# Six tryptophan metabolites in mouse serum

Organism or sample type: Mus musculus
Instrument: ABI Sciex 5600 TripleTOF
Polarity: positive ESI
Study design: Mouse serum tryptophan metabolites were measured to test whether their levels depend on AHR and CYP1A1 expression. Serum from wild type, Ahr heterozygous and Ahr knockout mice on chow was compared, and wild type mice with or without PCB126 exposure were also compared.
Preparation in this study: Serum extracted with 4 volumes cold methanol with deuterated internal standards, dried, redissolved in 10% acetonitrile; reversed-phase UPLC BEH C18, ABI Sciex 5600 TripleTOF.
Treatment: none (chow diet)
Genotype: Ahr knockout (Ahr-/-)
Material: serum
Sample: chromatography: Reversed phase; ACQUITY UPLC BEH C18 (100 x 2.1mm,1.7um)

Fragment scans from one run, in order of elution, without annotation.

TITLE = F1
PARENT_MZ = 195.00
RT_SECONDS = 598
m/e  Relative
77.038  499
79.053  59
91.056  255
93.072  65
95.049  326
135.114  699
136.045  320
149.063  245
152.069  165
163.075  999
177.129  667
//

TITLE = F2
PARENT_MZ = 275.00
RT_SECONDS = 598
m/e  Relative
111.004  280
144.037  654
144.047  478
157.062  999
183.106  360
197.017  560
201.013  565
201.075  565
247.089  835
//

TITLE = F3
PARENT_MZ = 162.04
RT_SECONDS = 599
m/e  Relative
55.933  83
70.065  216
73.027  999
116.073  329
117.063  80
146.096  89
//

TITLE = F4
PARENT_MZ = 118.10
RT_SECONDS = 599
m/e  Relative
55.935  208
56.049  33
58.065  999
59.073  299
71.930  389
72.937  851
76.930  86
89.909  52
89.940  338
91.054  31
100.938  66
//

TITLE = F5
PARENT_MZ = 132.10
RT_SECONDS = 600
m/e  Relative
55.933  241
62.929  221
62.980  170
71.927  368
72.930  257
72.939  403
73.938  225
88.013  201
89.935  122
90.903  999
113.957  367
//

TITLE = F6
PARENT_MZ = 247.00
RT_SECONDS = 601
m/e  Relative
55.051  38
91.053  49
97.101  75
125.104  86
168.087  132
171.105  267
201.082  145
229.124  328
229.142  999
//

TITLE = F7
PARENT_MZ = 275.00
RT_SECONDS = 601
m/e  Relative
113.030  450
144.044  170
157.057  885
157.099  708
159.111  267
173.872  373
201.074  401
215.830  208
243.124  661
247.078  999
//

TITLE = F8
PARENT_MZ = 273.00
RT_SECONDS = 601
m/e  Relative
111.990  100
116.047  272
123.076  35
144.038  269
144.044  999
159.116  40
255.030  50
255.215  151
//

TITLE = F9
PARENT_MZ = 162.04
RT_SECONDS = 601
m/e  Relative
70.063  57
73.029  999
116.068  483
134.065  53
//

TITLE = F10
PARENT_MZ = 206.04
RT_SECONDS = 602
m/e  Relative
146.897  999
160.097  521
//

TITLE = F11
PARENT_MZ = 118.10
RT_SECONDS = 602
m/e  Relative
55.934  291
56.943  45
58.065  999
59.074  325
59.931  42
71.930  382
72.937  883
76.931  52
89.940  188
//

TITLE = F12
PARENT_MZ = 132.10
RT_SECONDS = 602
m/e  Relative
55.934  192
56.934  116
62.930  399
62.980  136
71.929  339
72.936  999
73.937  389
89.941  527
90.902  968
90.942  165
113.962  385
//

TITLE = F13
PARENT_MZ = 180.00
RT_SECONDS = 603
m/e  Relative
180.076  999
//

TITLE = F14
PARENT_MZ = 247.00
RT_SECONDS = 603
m/e  Relative
55.052  167
107.086  175
125.091  126
141.075  201
143.070  135
218.869  334
229.140  350
229.148  999
//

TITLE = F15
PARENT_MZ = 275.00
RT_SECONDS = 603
m/e  Relative
144.045  792
229.142  999
239.166  511
//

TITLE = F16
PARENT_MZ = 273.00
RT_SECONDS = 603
m/e  Relative
67.054  32
79.052  137
81.070  284
95.084  338
123.079  999
144.043  324
151.071  568
159.079  146
159.109  146
169.084  500
187.101  53
237.148  415
255.158  861
//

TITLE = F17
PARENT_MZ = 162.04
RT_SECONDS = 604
m/e  Relative
70.064  93
73.028  999
99.965  81
116.070  510
144.067  97
//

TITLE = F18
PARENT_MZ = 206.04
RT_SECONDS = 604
m/e  Relative
161.618  999
//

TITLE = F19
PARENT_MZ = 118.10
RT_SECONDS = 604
m/e  Relative
55.934  280
56.937  33
58.065  999
59.072  308
59.928  37
61.927  45
71.929  266
72.937  722
76.932  59
89.939  102
//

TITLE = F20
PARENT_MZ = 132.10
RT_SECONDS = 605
m/e  Relative
55.931  165
55.936  47
62.928  608
62.979  150
71.931  749
72.930  841
72.938  108
73.937  602
89.941  659
90.902  999
90.938  301
90.947  120
//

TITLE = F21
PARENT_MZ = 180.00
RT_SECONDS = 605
m/e  Relative
73.029  724
120.951  637
138.962  999
//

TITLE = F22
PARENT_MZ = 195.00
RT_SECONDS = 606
m/e  Relative
55.057  357
67.056  148
91.055  631
107.047  249
119.080  263
121.037  132
121.061  265
133.100  139
136.051  842
139.051  284
149.130  294
163.080  999
//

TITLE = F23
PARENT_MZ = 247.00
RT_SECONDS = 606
m/e  Relative
83.087  286
93.073  87
124.088  200
125.096  427
143.086  215
145.102  162
171.099  264
187.155  123
229.134  832
229.146  999
229.179  136
//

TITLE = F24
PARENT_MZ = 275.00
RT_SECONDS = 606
m/e  Relative
135.072  999
//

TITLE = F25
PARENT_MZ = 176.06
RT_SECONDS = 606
m/e  Relative
176.081  500
176.105  999
//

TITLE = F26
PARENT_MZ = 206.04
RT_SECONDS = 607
m/e  Relative
55.054  908
150.023  999
//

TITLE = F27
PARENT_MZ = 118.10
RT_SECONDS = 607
m/e  Relative
55.934  222
56.941  60
58.064  999
59.072  328
59.927  52
61.926  61
71.928  360
72.936  765
89.939  308
//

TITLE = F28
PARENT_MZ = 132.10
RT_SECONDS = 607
m/e  Relative
55.933  996
56.932  565
62.928  660
62.979  264
71.929  282
72.928  213
72.935  999
73.935  551
89.938  158
90.902  953
90.936  953
113.958  89
//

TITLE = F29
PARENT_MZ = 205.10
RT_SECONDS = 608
m/e  Relative
91.049  312
95.081  479
100.914  329
118.067  356
123.084  363
129.071  558
131.086  187
142.067  195
145.099  394
146.055  594
149.022  999
159.077  619
187.144  224
//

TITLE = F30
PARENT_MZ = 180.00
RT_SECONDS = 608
m/e  Relative
134.091  681
162.104  999
//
